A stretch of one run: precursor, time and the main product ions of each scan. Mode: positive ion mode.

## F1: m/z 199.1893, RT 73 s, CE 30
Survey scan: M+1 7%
199.1894: 999; 74.0965: 10

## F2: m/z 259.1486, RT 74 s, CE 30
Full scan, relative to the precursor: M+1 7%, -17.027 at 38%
215.2690: 999; 80.9478: 921

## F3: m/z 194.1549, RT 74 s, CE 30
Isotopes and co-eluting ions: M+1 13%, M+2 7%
194.1547: 999; 135.0444: 55; 98.0604: 8

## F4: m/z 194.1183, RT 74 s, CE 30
194.1203: 999; 135.0446: 382; 98.0603: 72

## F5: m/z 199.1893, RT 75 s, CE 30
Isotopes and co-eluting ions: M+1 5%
199.1895: 999; 196.7663: 11; 74.0966: 8

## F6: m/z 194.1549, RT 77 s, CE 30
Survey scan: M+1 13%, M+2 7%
194.1546: 999; 135.0445: 57; 98.0604: 12

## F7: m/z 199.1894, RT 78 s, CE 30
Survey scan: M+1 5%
199.2328: 10; 199.1894: 999; 199.1335: 6

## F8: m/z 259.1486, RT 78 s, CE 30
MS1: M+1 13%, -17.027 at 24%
226.8432: 329; 173.1329: 999; 143.8500: 248; 107.9039: 254

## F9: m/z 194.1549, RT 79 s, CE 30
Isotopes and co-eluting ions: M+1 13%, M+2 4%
194.1548: 999; 135.0446: 59

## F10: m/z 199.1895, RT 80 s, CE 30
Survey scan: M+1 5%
199.1895: 999; 74.0969: 12

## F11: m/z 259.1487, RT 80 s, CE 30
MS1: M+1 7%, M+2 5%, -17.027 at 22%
200.9608: 999; 138.1278: 683; 101.8873: 571

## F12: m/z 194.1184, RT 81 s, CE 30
194.1205: 999; 135.0446: 362; 98.0601: 63

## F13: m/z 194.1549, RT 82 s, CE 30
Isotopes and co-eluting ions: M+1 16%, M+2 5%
194.1547: 999; 135.0446: 58; 98.0604: 13

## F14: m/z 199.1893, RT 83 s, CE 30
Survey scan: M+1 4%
199.1895: 999; 74.0967: 10

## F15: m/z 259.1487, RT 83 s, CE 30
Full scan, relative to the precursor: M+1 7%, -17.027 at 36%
174.9603: 967; 86.9723: 999; 80.9480: 970

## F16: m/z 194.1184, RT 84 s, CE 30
194.1202: 999; 135.0446: 367; 98.0603: 55

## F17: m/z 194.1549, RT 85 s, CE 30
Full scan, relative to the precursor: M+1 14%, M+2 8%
194.1547: 999; 135.0446: 55; 98.0602: 9

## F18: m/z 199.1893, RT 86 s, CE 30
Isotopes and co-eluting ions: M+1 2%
199.1895: 999; 74.0965: 8

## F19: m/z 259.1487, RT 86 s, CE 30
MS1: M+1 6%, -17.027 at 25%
216.7891: 841; 200.9637: 999; 72.9541: 735

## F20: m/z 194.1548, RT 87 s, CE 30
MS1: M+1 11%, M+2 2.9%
194.1548: 999; 135.0446: 62

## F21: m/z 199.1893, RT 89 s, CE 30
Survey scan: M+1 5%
199.1895: 999; 74.0966: 11

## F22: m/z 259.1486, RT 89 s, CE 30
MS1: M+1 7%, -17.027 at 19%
241.5383: 151; 197.1936: 999; 197.1782: 178; 135.2054: 180; 101.3974: 128; 82.2204: 141

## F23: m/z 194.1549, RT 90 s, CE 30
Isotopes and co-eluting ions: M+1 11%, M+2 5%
194.1546: 999; 135.0445: 58; 98.0603: 9

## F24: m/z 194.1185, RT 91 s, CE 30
194.1205: 999; 135.0446: 383

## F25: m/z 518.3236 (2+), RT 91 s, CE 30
590.1227: 50; 518.3243: 577; 459.2501: 955; 313.2775: 61; 280.5551: 46; 238.3988: 52; 202.5630: 75; 189.5764: 41; 160.4898: 49; 146.9826: 107; 104.1073: 999; 94.2280: 45; 89.1006: 58; 86.0968: 62; 82.8310: 51; 70.3781: 44

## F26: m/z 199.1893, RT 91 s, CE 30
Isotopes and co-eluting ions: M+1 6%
199.1895: 999; 74.0967: 7

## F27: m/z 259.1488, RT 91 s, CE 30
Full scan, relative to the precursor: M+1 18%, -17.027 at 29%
202.5542: 999; 133.9839: 834; 98.8217: 855; 76.7003: 946

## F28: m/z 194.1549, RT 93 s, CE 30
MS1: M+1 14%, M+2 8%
194.1548: 999; 135.0447: 60; 98.0605: 7

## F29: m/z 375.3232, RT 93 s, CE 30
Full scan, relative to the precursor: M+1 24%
364.8681: 501; 361.7563: 459; 173.1188: 723; 172.1331: 761; 135.0808: 785; 109.1015: 967; 107.0861: 999

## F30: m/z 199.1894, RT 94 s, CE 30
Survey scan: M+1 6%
199.1895: 999; 74.0965: 10

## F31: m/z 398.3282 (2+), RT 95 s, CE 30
466.9349: 493; 398.3252: 661; 272.1589: 600; 271.1558: 623; 262.9232: 999; 194.9359: 741; 151.6106: 477; 121.0650: 782; 89.0598: 801

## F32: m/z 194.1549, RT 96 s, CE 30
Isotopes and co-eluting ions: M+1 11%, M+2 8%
194.1548: 999; 135.0447: 61; 98.0604: 8

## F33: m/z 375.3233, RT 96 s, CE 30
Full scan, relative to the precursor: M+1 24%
336.9278: 919; 306.1242: 844; 288.7803: 973; 173.1175: 999; 112.0507: 809

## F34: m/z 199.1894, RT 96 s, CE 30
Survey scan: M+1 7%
199.1895: 999; 196.8662: 14; 74.0965: 11

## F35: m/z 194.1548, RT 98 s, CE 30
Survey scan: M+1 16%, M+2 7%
194.1546: 999; 135.0444: 58; 98.0601: 9

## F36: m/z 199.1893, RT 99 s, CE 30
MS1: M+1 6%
199.1895: 999; 83.0856: 6; 74.0966: 10

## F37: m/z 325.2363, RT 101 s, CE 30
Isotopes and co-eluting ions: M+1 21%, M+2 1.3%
325.2362: 999; 197.9675: 33; 185.8789: 14

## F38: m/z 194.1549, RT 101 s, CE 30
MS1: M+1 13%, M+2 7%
194.1547: 999; 135.0444: 54; 98.0604: 11

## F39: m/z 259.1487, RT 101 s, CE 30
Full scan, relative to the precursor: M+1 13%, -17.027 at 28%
202.5618: 999; 185.6533: 691; 77.4327: 644

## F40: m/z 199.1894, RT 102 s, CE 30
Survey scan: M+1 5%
199.1895: 999; 74.0965: 12

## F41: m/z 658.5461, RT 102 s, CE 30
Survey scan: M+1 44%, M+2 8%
200.9207: 999; 107.0793: 768; 71.0732: 616

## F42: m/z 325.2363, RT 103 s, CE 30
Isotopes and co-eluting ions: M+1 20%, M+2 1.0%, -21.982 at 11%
325.2361: 999; 315.0214: 25; 256.9052: 36; 207.3651: 26; 137.4363: 22; 87.5684: 25; 78.4681: 22; 76.6503: 22

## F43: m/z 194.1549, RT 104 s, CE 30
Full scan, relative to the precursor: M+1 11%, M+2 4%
194.1547: 999; 135.0446: 52; 98.0602: 9

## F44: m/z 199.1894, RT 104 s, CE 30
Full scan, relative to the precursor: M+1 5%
199.1895: 999; 83.0856: 6; 74.0964: 9

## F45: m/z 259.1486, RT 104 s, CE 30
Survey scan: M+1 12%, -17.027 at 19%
201.7437: 999; 104.6522: 734; 97.1905: 699; 84.0178: 664

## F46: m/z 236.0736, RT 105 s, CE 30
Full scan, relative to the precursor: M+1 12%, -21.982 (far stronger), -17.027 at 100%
236.0722: 94; 219.0486: 999; 141.0009: 225; 130.9141: 66; 104.0712: 492; 81.0930: 50

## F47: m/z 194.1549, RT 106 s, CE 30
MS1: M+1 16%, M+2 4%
194.1547: 999; 135.0446: 59; 98.0602: 9

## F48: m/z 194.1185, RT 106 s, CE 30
194.1205: 999; 135.0447: 354; 98.0602: 55

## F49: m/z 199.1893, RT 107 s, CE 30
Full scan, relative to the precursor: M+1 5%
199.1896: 999; 196.7112: 12; 74.0968: 12

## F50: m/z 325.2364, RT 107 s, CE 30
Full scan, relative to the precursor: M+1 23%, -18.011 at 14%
325.2363: 999; 291.7281: 17; 196.1611: 20

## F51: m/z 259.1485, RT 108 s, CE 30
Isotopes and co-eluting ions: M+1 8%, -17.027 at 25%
195.2211: 991; 149.9234: 889; 108.9563: 870; 84.9444: 866; 78.9613: 999; 76.8899: 842

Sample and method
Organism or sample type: Homo sapiens
MS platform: Thermo Q Exactive Plus Orbitrap
Time: time point 20
Method: CSH, positive mode
Material: jejunum lumen supernatant
Sample: factor: Time point 20
Data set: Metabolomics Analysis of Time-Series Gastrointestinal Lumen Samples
